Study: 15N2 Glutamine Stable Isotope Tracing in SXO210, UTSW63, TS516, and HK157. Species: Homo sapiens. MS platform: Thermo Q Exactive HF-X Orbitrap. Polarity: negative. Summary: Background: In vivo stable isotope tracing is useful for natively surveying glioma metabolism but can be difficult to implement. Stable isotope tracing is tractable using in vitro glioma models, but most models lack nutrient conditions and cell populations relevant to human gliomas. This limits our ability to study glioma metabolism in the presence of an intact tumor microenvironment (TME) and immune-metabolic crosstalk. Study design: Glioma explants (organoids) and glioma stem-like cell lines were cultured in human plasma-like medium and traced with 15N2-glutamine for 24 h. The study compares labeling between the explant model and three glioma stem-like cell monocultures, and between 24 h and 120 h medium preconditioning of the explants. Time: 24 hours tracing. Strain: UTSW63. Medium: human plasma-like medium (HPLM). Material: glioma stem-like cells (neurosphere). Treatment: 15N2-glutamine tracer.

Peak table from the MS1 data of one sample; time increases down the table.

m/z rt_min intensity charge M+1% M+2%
146.024 12.33 2.6e4 - - -
76.970 12.35 1.7e5 - - -
428.837 12.35 4.6e4 - - -
233.978 12.35 3.6e4 - - -
94.998 12.35 3.3e4 - - -
85.999 12.35 3.3e4 - - -
270.935 12.35 3.0e4 - - -
326.909 12.35 2.7e4 - - -
130.087 12.37 4.0e4 - - -
199.134 12.37 2.8e4 - - -
116.934 12.39 5.0e4 - - -
121.004 12.39 2.9e4 - - -
119.011 12.41 5.6e4 - - -
87.046 12.41 3.1e4 - - -
358.946 12.41 2.8e4 - - -
99.020 12.41 2.8e4 - - -
141.048 12.45 6.0e4 - - -
131.071 12.45 3.8e4 - - -
112.051 12.45 3.7e4 - - -
368.976 12.47 2.7e4 - - -
88.048 12.49 2.9e4 - - -
73.018 12.51 4.0e4 - - -
240.904 12.51 3.3e4 - - -
292.916 12.51 3.3e4 - - -
74.033 12.55 4.9e4 - - -
167.994 12.57 3.6e4 - - -
203.023 12.57 3.5e4 - - -
364.026 12.59 6.8e4 - - -
432.898 12.59 3.5e4 - - -
119.037 12.59 2.8e4 - - -
302.051 12.61 3.8e5 1 12 -
358.018 12.61 9.4e4 - - -
380.000 12.61 6.3e4 - - -
122.033 12.61 3.1e4 - - -
144.992 12.61 2.8e4 - - -
342.044 12.63 2.1e5 1 16 -
240.051 12.63 1.6e5 - - -
110.024 12.63 1.2e5 - - -
321.059 12.63 8.4e4 - - -
194.909 12.63 8.3e4 - - -
303.049 12.63 5.5e4 - - -
401.982 12.63 4.1e4 - - -
386.008 12.63 3.3e4 - - -
448.859 12.63 2.7e4 - - -
156.030 12.63 2.7e4 - - -
101.062 12.65 8.3e4 - - -
116.905 12.65 4.8e4 - - -
185.154 12.65 3.8e4 - - -
157.062 12.65 3.7e4 - - -
361.007 12.65 3.6e4 - - -
129.038 12.65 3.2e4 - - -
89.026 12.65 2.9e4 - - -
154.966 12.66 3.8e4 - - -
193.026 12.66 3.2e4 - - -
221.018 12.66 2.7e4 - - -
168.949 12.68 3.6e4 - - -
146.046 12.68 3.6e4 - - -
185.082 12.68 3.4e4 - - -
142.996 12.70 7.5e4 - - -
194.900 12.70 3.7e4 - - -
139.938 12.72 5.3e4 - - -
339.199 12.74 3.5e4 - - -
112.040 12.76 3.1e4 - - -
80.012 12.76 2.8e4 - - -
116.934 12.78 4.5e4 - - -
178.934 12.78 2.9e4 - - -
227.101 12.80 9.0e4 - - -
193.026 12.80 2.6e4 - - -
176.010 12.82 1.0e5 - - -
112.051 12.82 3.1e4 - - -
282.915 12.82 2.8e4 - - -
204.005 12.82 2.7e4 - - -
145.098 12.84 2.4e5 - - -
211.939 12.84 5.1e4 - - -
99.020 12.84 3.1e4 - - -
203.021 12.86 8.7e4 - - -
172.915 12.86 3.6e4 - - -
195.042 12.86 3.0e4 - - -
101.024 12.88 3.5e5 - - -
85.999 12.88 3.1e4 - - -
339.927 12.88 3.1e4 - - -
392.863 12.88 3.1e4 - - -
94.998 12.90 3.7e4 - - -
155.038 12.90 3.5e4 - - -
203.057 12.90 2.8e4 - - -
110.940 12.92 9.9e4 - - -
466.869 12.92 2.9e4 - - -
270.935 12.92 2.8e4 - - -
176.895 12.94 4.2e4 - - -
428.837 12.94 3.2e4 - - -
136.948 12.96 3.0e4 - - -
136.943 12.98 2.0e5 - - -
574.840 12.98 3.0e4 - - -
184.938 13.00 1.1e5 - - -
142.929 13.02 1.3e5 - - -
114.056 13.02 3.1e4 - - -
185.154 13.02 2.9e4 - - -
418.901 13.02 2.6e4 - - -
227.913 13.04 4.8e4 - - -
141.020 13.04 3.4e4 - - -
